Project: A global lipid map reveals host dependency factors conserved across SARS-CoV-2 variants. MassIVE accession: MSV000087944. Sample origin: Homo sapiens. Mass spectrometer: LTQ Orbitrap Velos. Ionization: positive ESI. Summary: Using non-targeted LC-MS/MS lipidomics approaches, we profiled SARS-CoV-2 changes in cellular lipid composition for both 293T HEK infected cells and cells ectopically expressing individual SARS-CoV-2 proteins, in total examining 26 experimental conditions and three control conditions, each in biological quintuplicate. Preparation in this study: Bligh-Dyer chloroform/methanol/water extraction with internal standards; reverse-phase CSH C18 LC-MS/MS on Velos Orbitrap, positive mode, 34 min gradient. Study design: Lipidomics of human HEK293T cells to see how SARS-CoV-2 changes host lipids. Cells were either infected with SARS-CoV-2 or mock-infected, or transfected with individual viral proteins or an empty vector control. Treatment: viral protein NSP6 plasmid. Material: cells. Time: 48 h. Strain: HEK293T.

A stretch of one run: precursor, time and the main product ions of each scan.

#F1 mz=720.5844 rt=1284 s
184.076:100 185.094:25 186.099:11 479.462:6 480.451:3 579.703:5

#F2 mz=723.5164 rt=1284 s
120.966:31 133.085:8 146.983:65 184.074:97 185.078:53 186.079:66 187.081:13 326.367:9 503.737:9 577.523:35 599.504:48 603.538:94 608.397:7 625.520:100

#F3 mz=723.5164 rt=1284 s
184.070:21 184.969:6 186.013:12 265.182:3 577.571:5 599.477:55 603.635:11 608.539:3 625.536:100 663.241:7 664.425:48 680.555:6 705.479:5 706.546:17

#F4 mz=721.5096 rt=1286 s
133.087:4 184.074:100 185.078:47 186.079:47 187.083:11 188.084:3 320.994:3 405.198:3 505.477:2 508.414:2 515.065:3 588.294:3 607.392:4 610.315:3

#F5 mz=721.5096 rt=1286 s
184.051:92 185.034:60 186.107:42 187.087:12 187.960:6 479.505:5 480.478:6 481.453:8 482.475:5 581.696:6 598.716:12 663.415:100 679.564:8 705.557:53

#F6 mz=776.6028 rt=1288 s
184.020:100 185.050:24 186.033:10 385.293:4 392.263:12 652.670:3 732.599:3 733.628:7 758.602:3

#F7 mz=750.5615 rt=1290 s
146.983:2 184.050:3 184.074:100 185.078:28 186.078:13 462.339:2 603.544:2

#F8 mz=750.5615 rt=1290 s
184.032:100 185.134:21 186.118:20 364.303:24 390.408:15 392.319:28 462.374:16 626.537:35 652.575:12 663.484:35 691.642:11 707.556:24 721.447:26 732.528:18

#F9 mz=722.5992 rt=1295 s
184.075:100 185.078:26 186.079:11

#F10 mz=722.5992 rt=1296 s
184.079:100 185.070:27 186.051:10

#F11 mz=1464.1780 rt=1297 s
720.590:100 721.642:73 734.682:9 735.650:9 744.584:67 745.617:56 758.664:14 759.702:10 903.486:5 904.751:4 927.742:7 928.744:8 1405.305:2 1406.262:7

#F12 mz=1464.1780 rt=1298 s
718.537:2 720.576:100 721.271:2 734.637:11 743.775:5 744.636:64 746.654:3 758.702:12 903.640:5 927.706:6 1405.103:5

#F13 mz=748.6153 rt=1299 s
184.031:100 185.024:25 186.014:10 386.268:4 607.600:5 625.646:3 705.491:52

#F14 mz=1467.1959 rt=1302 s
719.918:7 720.634:90 721.577:81 734.545:13 735.599:14 746.569:100 747.601:94 760.561:17 761.594:13 903.587:8 904.620:6 929.612:9 930.731:9 1408.270:6

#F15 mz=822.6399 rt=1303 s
184.030:100 184.996:4 482.430:2 553.364:2 639.570:13 681.697:3 763.499:64

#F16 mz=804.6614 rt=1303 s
184.046:15 386.354:14 387.345:10 418.311:32 419.321:54 420.299:33 605.681:10 619.726:20 663.658:82 745.517:100 746.751:20 761.478:84 762.607:14 786.674:13

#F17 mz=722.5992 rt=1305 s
184.074:100 185.078:29 186.079:12 722.602:5

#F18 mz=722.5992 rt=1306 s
184.051:100 185.068:36 186.059:12 705.526:8

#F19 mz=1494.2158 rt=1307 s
746.038:7 746.664:52 747.616:100 748.601:50 760.619:8 761.627:16 762.664:9 929.702:4 930.718:10 931.723:4 1434.552:4 1435.282:5

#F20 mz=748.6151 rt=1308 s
184.053:100 185.083:25 186.072:11

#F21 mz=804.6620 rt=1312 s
292.289:3 390.313:100 415.376:53 523.482:2 663.601:8 786.667:14

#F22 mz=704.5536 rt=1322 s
339.342:11 340.388:16 341.413:12 364.372:33 365.378:54 366.338:32 391.376:3 392.392:7 393.445:11 394.401:7 563.622:100 686.618:22

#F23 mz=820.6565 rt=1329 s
184.003:11 635.657:3 678.735:2 679.668:12 760.737:8 761.653:47 762.660:100 763.301:2 776.951:2 802.791:3

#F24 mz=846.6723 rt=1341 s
661.657:63 662.439:2 705.635:100 786.510:4 787.870:13 788.688:82 789.298:2

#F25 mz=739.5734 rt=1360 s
164.031:1 264.321:11 265.278:3 400.315:3 558.643:13 559.651:8 560.617:2 561.686:1 576.632:5 577.623:3 615.676:1 695.564:28 696.570:21 739.563:100

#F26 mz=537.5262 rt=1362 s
113.073:5 123.052:6 137.141:3 141.138:11 155.173:14 169.214:10 239.281:12 257.195:4 263.301:21 281.247:100 282.316:7 297.258:27 299.305:16 519.826:14

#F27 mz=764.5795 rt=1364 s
95.086:6 120.967:24 145.999:5 164.009:36 184.074:35 185.078:6 250.254:12 262.254:100 264.269:12 279.269:6 280.265:10 601.559:12 623.541:14 721.517:36

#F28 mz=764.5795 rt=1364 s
163.924:3 183.985:8 262.222:28 264.228:2 340.391:2 386.300:3 584.552:48 586.614:8 601.600:4 602.572:18 623.524:9 641.518:5 721.520:100 746.646:2

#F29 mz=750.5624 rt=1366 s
183.999:99 185.032:21 186.031:8 364.243:8 387.348:7 603.621:7 604.588:11 609.537:16 625.582:20 626.553:29 663.554:9 706.758:8 707.552:100 750.573:10

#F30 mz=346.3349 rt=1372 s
80.974:10 93.099:7 95.070:9 96.082:6 99.128:6 107.112:6 111.075:6 121.129:23 135.077:23 149.113:14 172.188:6 254.291:49 271.312:17 272.304:100

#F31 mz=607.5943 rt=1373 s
95.086:6 95.898:4 106.080:4 206.783:4 276.153:5 439.205:13 495.269:100 551.331:82

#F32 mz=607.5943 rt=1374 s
299.296:21 300.284:33 301.359:25 346.427:11 347.342:37 348.391:23 495.366:9 537.399:2 551.300:100 570.776:4 571.595:8 572.610:95 588.932:3 590.458:88

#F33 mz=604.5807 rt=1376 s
247.220:2 264.291:100 265.289:3 299.274:22 313.318:2 335.400:3 347.394:9 361.372:2 569.577:24 574.783:16 586.634:100 587.616:41

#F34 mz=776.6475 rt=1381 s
184.080:100 185.082:19 186.070:5 414.380:6 483.333:5 635.581:10 653.537:5 733.547:87 734.270:3

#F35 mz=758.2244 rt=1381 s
149.046:43 167.056:26 184.075:18 221.086:23 225.044:28 239.096:26 281.053:28 285.011:15 299.064:100 341.020:18 344.978:16 355.072:35 359.031:74 415.039:44

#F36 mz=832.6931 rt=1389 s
415.289:4 418.408:8 446.473:5 647.731:6 691.683:9 730.504:10 731.568:28 750.649:4 773.898:8 774.664:46 775.662:4 789.624:5 814.590:5 832.692:100

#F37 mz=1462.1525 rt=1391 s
569.305:27 737.714:88 859.945:31 1108.370:100 1267.284:7 1374.870:49 1431.276:34 1444.289:65

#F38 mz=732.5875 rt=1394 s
339.378:5 340.388:7 341.356:6 364.347:3 365.329:6 366.331:3 392.368:20 393.365:28 394.367:16 591.617:100 714.675:11

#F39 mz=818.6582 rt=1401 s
184.043:100 185.056:17 186.065:3

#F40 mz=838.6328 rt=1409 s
146.983:100 184.075:4 467.255:3 633.585:43 652.604:2 653.608:8 654.611:28 655.565:66 778.603:13 779.559:24 838.636:11

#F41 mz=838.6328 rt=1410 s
655.639:13 777.673:4 778.697:22 779.843:100

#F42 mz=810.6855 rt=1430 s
120.967:18 146.983:100 164.009:32 184.074:45 262.255:36 605.568:24 626.588:27 627.533:23 627.610:47 647.602:24 669.584:21 750.584:11 751.573:52 810.679:16

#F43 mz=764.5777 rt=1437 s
146.982:46 184.075:3 600.609:5 618.617:3 640.603:100

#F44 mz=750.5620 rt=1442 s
183.995:43 184.974:11 364.295:28 387.371:15 390.364:11 609.611:17 626.628:100 652.703:20 663.429:25 690.776:9 692.536:16 707.561:28 732.063:15 732.687:17

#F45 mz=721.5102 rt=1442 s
110.988:5 183.908:5 184.074:100 185.078:14 264.857:6 278.980:6 309.062:5 529.538:6 576.484:6 596.208:5 661.913:6

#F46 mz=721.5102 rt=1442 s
184.041:100 185.139:7 410.420:12 414.400:6 463.316:7 554.761:7 573.801:6 580.563:15 597.702:8 618.267:6 623.631:19 689.682:11 702.762:22 703.844:26

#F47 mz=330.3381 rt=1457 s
76.092:13 88.096:15 110.974:36 128.126:13 144.147:14 183.030:21 238.240:28 249.263:37 251.755:47 254.005:16 255.296:24 263.023:66 287.338:53 330.335:100

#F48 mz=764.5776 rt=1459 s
307.295:10 495.362:54 496.315:19 623.592:27 640.629:60 643.608:34 644.664:48 665.608:44 666.600:100 704.668:9 721.711:11 745.546:31 746.573:47 764.570:31

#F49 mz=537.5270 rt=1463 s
99.112:14 113.122:20 127.118:17 137.177:8 141.091:25 151.102:9 155.151:29 169.202:22 183.178:13 225.186:41 239.269:25 263.252:40 281.233:100 297.303:40

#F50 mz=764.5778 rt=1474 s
184.190:17 580.162:8 623.683:31 639.744:21 640.805:37 663.618:30 666.737:8 704.952:14 705.716:13 721.647:9 745.747:56 746.671:100 748.625:13 755.095:10

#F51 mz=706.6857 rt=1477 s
184.126:24 356.390:12 357.433:9 453.309:9 579.505:23 580.416:100 603.861:8 617.711:12 630.008:8 630.831:69 648.652:67 675.868:20 688.737:33 690.013:10

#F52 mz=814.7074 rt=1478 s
184.074:100 185.078:9 205.774:3 255.904:2 264.270:22 265.274:18 266.278:3 324.053:4 377.185:3 381.993:2 400.859:2 436.158:3 499.435:3 598.906:3

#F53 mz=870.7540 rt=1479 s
184.030:17 632.691:16 650.593:9 794.671:100 810.930:2 811.841:9 812.674:30

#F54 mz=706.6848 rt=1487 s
106.920:4 116.880:4 131.980:4 138.110:5 184.074:100 307.130:4 327.085:4 341.323:4 387.827:4 546.064:4 580.368:13 580.903:4 604.412:4 660.375:4

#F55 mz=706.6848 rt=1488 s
184.085:70 356.403:19 453.395:9 454.432:14 468.337:11 565.609:18 579.524:21 580.439:88 630.649:23 646.818:18 648.515:13 675.700:39 688.739:100 689.672:25

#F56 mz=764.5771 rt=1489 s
102.128:100 149.920:5 184.074:26 216.087:5 284.695:5 292.110:6 334.892:6 412.330:5 454.254:6 611.863:5 746.541:33 758.331:6

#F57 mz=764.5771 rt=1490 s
184.204:9 425.351:16 523.904:5 623.493:17 640.647:12 663.368:13 664.022:5 679.690:5 706.602:7 721.320:5 728.704:8 745.701:69 746.633:100 747.480:5

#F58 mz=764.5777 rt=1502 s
184.097:3 621.568:9 622.704:20 623.644:100 640.677:2 663.665:2 705.670:3 706.710:4 721.581:2 745.616:16 746.631:20 748.691:3 764.578:19

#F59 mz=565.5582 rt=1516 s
113.089:19 127.148:25 141.106:21 155.108:22 169.084:37 183.149:26 197.201:23 239.237:22 253.220:46 257.252:17 281.325:19 291.265:54 297.284:55 309.194:100

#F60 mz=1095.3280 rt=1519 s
648.712:39 725.651:31 874.562:71 953.030:26 954.964:45 966.035:32 1011.634:33 1014.916:100 1036.125:31 1036.924:48 1037.879:67 1038.740:36 1078.049:32 1079.024:58
